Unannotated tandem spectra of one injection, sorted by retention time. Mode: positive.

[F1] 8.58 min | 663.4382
DOMINANT, >60% | 117.089 131.068 175.131
MAJOR, 25-60% | 87.044 108.084 186.125

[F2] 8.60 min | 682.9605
DOMINANT, >60% | 117.088 175.132 233.172
MAJOR, 25-60% | 103.039 131.069 419.224 477.264 505.329 593.341 649.403

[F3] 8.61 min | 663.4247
DOMINANT, >60% | 663.427
MINOR, 5-25% | 117.088 175.132
TRACE, <5% | 99.078 103.038 131.070 233.174 389.244 491.279 549.318

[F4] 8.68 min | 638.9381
DOMINANT, >60% | 117.092
MAJOR, 25-60% | 175.131 389.248 447.255 605.896

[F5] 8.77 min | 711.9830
DOMINANT, >60% | 117.090 175.132 233.175
MAJOR, 25-60% | 99.077 593.355 709.433

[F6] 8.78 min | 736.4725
DOMINANT, >60% | 736.472
MINOR, 5-25% | 87.042 117.091 131.068 157.100 175.131 403.189
TRACE, <5% | 186.127

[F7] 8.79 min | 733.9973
DOMINANT, >60% | 117.090
MAJOR, 25-60% | 115.073 131.068 157.120 233.174 389.260

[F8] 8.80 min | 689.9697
DOMINANT, >60% | 117.089
MAJOR, 25-60% | 99.080 108.086 115.074 157.121 175.132 233.174 549.328

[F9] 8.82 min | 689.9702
DOMINANT, >60% | 117.089 175.132 491.282
MAJOR, 25-60% | 87.041 103.036 115.077 131.073 157.123 161.078 313.201 433.241 447.291 549.314 656.446 686.447

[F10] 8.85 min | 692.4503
DOMINANT, >60% | 692.447
MINOR, 5-25% | 108.080 117.089 175.131 389.252 433.234
TRACE, <5% | 115.076 491.272

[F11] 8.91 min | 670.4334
DOMINANT, >60% | 670.434
MINOR, 5-25% | 117.090 175.130 641.432
TRACE, <5% | 115.077 117.055 233.170 389.245 447.275 448.260

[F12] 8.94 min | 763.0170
DOMINANT, >60% | 99.080 117.090 175.131
MAJOR, 25-60% | 87.042 157.122 159.136 233.181 447.297

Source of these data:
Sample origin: Rattus norvegicus
MS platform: impact
Preparation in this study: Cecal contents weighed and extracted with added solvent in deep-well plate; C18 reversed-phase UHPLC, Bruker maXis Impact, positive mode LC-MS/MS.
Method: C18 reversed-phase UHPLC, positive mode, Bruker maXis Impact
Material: cecal content
Repository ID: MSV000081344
